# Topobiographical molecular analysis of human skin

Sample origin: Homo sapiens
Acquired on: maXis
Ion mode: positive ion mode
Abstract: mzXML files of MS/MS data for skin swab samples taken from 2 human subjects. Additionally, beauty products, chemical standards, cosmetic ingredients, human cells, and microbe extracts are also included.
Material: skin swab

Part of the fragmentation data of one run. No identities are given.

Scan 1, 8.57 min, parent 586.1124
Major (10-100%)	115.1112,117.0918,173.1538,214.1515,233.1717,243.1707,251.1850,269.7221,272.2025,298.7415,301.9051,368.2610,512.8771,578.7712,579.1044,579.4423,580.1168,580.4249,580.7596,581.0920,582.0832,582.4089,582.8979,584.4482

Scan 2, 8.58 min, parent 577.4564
Major (10-100%)	173.1528,568.9324,569.4346,577.4481
Minor (0-10%)	115.0753,115.1111,117.0914,203.1671,214.1563,231.1954,233.1742,243.1738,269.7186,272.1931,291.2141,298.7391,313.1942,327.7601,330.2395,347.2792,356.7833,359.7631,405.3220,539.9129,540.4097,569.9382,571.4095,571.9157

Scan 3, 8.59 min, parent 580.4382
Major (10-100%)	115.1117,117.0907,173.1524,174.1559,231.1949,232.1874,233.1731,234.1811,243.1754,269.7173,272.1971,298.7396,327.7568,328.2618,330.2396,356.7814,568.9377,569.4381,569.9402,570.4337,571.4094,571.9124,572.4109,577.4475,577.9500,578.4475,578.7714
Minor (0-10%)	250.2024

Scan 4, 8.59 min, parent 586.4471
Major (10-100%)	117.0889,173.1542,175.1340,231.1940,233.1741,243.1760,298.7355,301.2161,359.2610,385.8024,399.3031,463.3575,578.7725,579.1083,579.4431,579.7761,580.4279,580.7526,581.0949,581.4307,581.7640,582.9015,583.3988,583.9033,584.4489,584.7836

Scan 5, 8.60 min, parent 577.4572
Major (10-100%)	115.1111,117.0912,173.1529,175.1311,231.1939,233.1746,269.7189,327.7599,568.9340,569.4362,569.9392,571.4113,571.9136
Minor (0-10%)	174.1556,214.1537,241.1976,243.1759,270.2193,272.1917,289.2388,298.7400,301.2179,301.9051,328.2634,356.7815,405.3244,480.3839,570.4354

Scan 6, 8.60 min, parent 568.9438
Major (10-100%)	115.0763,115.1126,117.0899,134.1142,173.1519,174.1536,175.1329,176.1330,214.1553,231.1949,233.1750,241.2038,243.1770,251.1892,269.7197,270.2206,272.1989,289.2331,298.7384,299.2393,309.2201,327.7636,330.2385,349.2655,356.7823,405.3229,429.2825,567.2917

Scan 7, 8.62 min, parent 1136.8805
Major (10-100%)	99.0855,101.0944,115.0784,115.1090,117.0930,133.0870,173.1519,231.1921,233.1792,289.2328,405.3155,448.7033,807.5203,873.1350,893.6751,965.9933,1119.8195,1120.8453,1121.8384

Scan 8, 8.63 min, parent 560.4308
Major (10-100%)	115.1101,117.0903,173.1539,174.1575,175.1319,231.1514,231.1948,233.1740,234.1740,291.2175,292.2224,309.2231,349.2534,407.2947,465.3453,557.4288
Minor (0-10%)	177.1311,203.1606,204.1590,217.1981,232.1776,261.1958,290.7450,350.2597,360.2649,367.2592,483.3493,541.5056

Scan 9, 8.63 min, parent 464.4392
Major (10-100%)	133.0857,195.1226,447.4026,448.4059,449.4102
Minor (0-10%)	141.1624,151.0955,177.1113,196.1249,197.1307,203.1603

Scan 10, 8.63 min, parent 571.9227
Major (10-100%)	115.1112,117.0906,159.1368,173.1532,174.1555,175.1340,214.1548,231.1953,232.1967,233.1727,241.1994,243.1754,269.7185,270.2213,272.1955,289.2370,291.2143,298.7382,299.2395,301.2177,327.7582,347.2801,356.7712,405.3192,503.3569,568.9319,569.4332,569.9349

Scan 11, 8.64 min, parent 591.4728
Major (10-100%)	117.0895,173.1516,231.1960,232.2105,252.1645,266.8523,272.1938,320.1818,339.2336,347.1448,568.9372,579.9099,580.4056,582.4206,582.9434,583.4522,583.9468,584.4537,587.7560,587.9084,588.0891,588.4128,588.7526,588.9163,589.0994,589.4066,589.7379,589.8804

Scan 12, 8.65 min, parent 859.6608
Major (10-100%)	115.1117,117.0898,118.0911,159.1358,173.1536,174.1588,175.1329,231.1941,232.1978,233.1741,233.2114,269.7166,289.2364,291.2135,298.7364,306.1898,308.2415,327.7639,356.7769,359.2555,405.3127,406.3219,415.3253,463.3527,481.8709,501.8847,510.8978,678.5302

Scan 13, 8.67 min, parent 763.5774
Major (10-100%)	115.0764,115.1116,117.0920,173.1537,174.1554,175.1311,203.1671,231.1955,232.2005,233.1731,249.2069,261.2022,289.2335,290.2365,290.7315,291.2177,347.2764,349.2605,405.3117,465.3339,483.3636,541.3900,582.8948,677.5379,678.5338,755.5289,763.5720
Minor (0-10%)	111.0806

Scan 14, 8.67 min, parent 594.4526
Major (10-100%)	173.1531,568.9333,582.9517,583.4495,590.8870,591.3906,591.4623,591.9638,592.3969,592.4663
Minor (0-10%)	115.1105,117.0909,233.1750,270.7278,298.7512,347.1226,532.9575,569.4333,569.9310,571.4178,583.4016,583.9542,584.4590,587.4202,590.0618,590.4048,590.8010,592.0571

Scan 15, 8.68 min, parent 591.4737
Major (10-100%)	115.1116,117.0910,173.1514,175.1292,231.1977,232.1995,233.1735,243.1788,249.0625,280.1787,569.4368,571.4031,579.3969,579.9000,580.8998,582.4127,582.7402,582.9491,583.4489,584.4451,587.7657,587.9098,588.0842,588.4140,588.9140,589.4061,589.7398,589.8886

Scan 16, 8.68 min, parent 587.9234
Major (10-100%)	115.1117,117.0893,173.1536,214.1519,231.1935,233.1709,247.1647,272.1968,291.2161,359.2617,578.7708,579.1152,579.3990,579.9009,580.4212,580.7563,581.0951,582.4155,582.9462,583.4427,584.4115,584.7873,586.1013

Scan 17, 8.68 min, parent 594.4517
Major (10-100%)	115.1115,568.9285,569.4293,582.9487,583.4537,583.9591,590.8918,591.3923,591.4626,591.9647,592.4670
Minor (0-10%)	101.0964,173.1554,174.0645,174.1580,231.1948,233.1763,234.1809,241.1999,283.7331,301.2179,317.1898,347.2818,571.4041,573.3416,591.7572,591.8861,592.3853

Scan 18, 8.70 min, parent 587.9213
Major (10-100%)	115.1102,117.0919,173.1501,231.1914,243.1711,289.2336,309.2069,400.2888,497.3144,579.1021,579.4009,579.4504,579.8994,580.4213,580.7574,581.0911,581.7605,582.4109,582.9472,583.4470,584.4062,584.7817,585.1125,586.1025

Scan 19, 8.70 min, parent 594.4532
Major (10-100%)	582.9528,583.4478,590.8901,591.3911,591.4611,591.8937,591.9622,592.4659
Minor (0-10%)	109.1030,115.1106,117.0894,173.1555,175.1304,227.2065,228.2000,231.1928,233.1758,289.2387,347.2768,569.4330,571.9159,583.9469,584.4531,585.7471,590.4092,591.7288,592.0560,592.3826

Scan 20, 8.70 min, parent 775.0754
Major (10-100%)	115.1108,117.0904,173.1520,175.1308,231.1937,233.1730,269.7163,289.2356,298.7405,327.7591,772.0786,772.5806,773.0836
Minor (0-10%)	174.1563,232.1965,241.1981,243.1754,270.2216,299.2404,301.7080,330.2399,330.7426,348.2824,349.2581,356.7820,357.2849,385.8018,405.3207

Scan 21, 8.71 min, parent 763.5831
Major (10-100%)	115.0755,115.1116,115.1316,117.0902,173.1538,174.1583,175.1333,215.1640,231.1947,232.1984,233.1726,289.2366,291.2160,320.2314,340.2558,347.2777,348.2804,349.2574,407.2984,465.3377,523.3781,581.4309,582.4014,582.8853,677.5335,678.5304,697.5126,761.5108

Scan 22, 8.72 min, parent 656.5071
Major (10-100%)	157.1184,173.0952,233.1729,244.1669,262.2087,263.2334,281.2401,337.2750,339.2893,355.2836,377.7860,378.3040,475.3452,574.9133,582.4033,597.8964,601.5145,618.5529,618.6667,619.5336,637.5447,647.9713,648.6577,651.4743,654.3973,654.4508,654.5417,654.9594

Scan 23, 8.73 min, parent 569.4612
Major (10-100%)	115.1114,117.0904,173.1536,175.1322,214.1539,231.1947,233.1750,241.1996,243.1748,269.7182,270.2189,272.1956,289.2370,298.7396,299.2396,301.2189,327.7595,347.2803
Minor (0-10%)	174.1553,232.1955,251.1850,291.2163,328.2613,330.2374,356.7820,386.3013,405.3206,463.3633

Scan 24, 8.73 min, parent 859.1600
Major (10-100%)	115.1115,117.0908,173.1526,174.1568,175.1307,189.1458,231.1949,232.2012,233.1725,270.2210,289.2345,291.2143,298.7347,299.7387,301.2131,327.7583,328.2647,336.7600,356.7837,405.3175,424.3221,464.3676,851.1445
Minor (0-10%)	330.2344,366.2933,394.8042,582.4035,612.4720

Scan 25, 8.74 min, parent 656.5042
Major (10-100%)	99.0783,100.0854,115.0761,117.0916,157.1232,175.1362,183.1049,233.1773,243.9425,288.1875,330.7513,337.2761,339.2948,382.2817,400.8854,547.3454,582.4009,601.5192,616.9369,619.5215,636.5201,637.5404,647.9767,648.4835,648.9771,650.4469,653.9596,654.4577

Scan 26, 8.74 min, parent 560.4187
Major (10-100%)	115.0765,115.1113,117.0913,159.1395,173.1522,174.1582,175.1335,203.1635,231.1572,231.1952,232.1931,233.1734,289.2260,291.2155,349.2593,350.2575,407.2964,465.3423,523.3850
Minor (0-10%)	116.1150,118.0959,141.1173,157.1230,189.1507,234.1769,347.2738,349.7460,484.3525

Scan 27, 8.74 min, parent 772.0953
Major (10-100%)	115.1116,117.0909,173.1534,175.1342,231.1944,233.1738,269.7171,289.2351,291.2163,298.7378,327.7574,328.2591,347.2786,385.7995,405.3201
Minor (0-10%)	116.1155,157.1223,159.1389,174.1567,232.1975,270.7226,272.1986,290.2388,299.2419,301.2144,330.2368,349.2550,356.7787

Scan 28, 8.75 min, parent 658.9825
Major (10-100%)	157.1227,495.2579,647.9840,650.4656,656.4902,656.9955,658.9749
Minor (0-10%)	108.0837,212.1788,215.1606,216.1883,270.7081,293.2044,319.7532,357.7784,377.7822,406.8108,476.7509,516.3451,583.3867,589.5111,593.4083,607.3936,633.8564,648.4858,649.4762,650.9556,657.3405

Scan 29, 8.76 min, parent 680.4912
Major (10-100%)	251.0479,327.0760,383.1377,384.1407,439.2014,440.2062,495.2640,496.2712,607.3883,663.4559,664.4532
Minor (0-10%)	115.1103,141.1174,302.7068,307.1126,328.0728,366.1389,385.1362,406.1013,441.2965,441.3383,442.2116,642.4850,665.4521,673.7893,677.4170,677.4688,678.4834

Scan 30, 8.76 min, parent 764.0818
Major (10-100%)	115.1117,117.0903,173.1531,175.1317,191.1667,217.1850,231.1951,233.1734,289.2362,291.2141,347.2774,349.2579,407.3048,523.3873,697.4982
Minor (0-10%)	97.0713,116.1172,159.1342,191.1246,232.1848,290.2328,348.2802,400.3524,405.3164,465.3466,582.9233,722.0938,755.5623
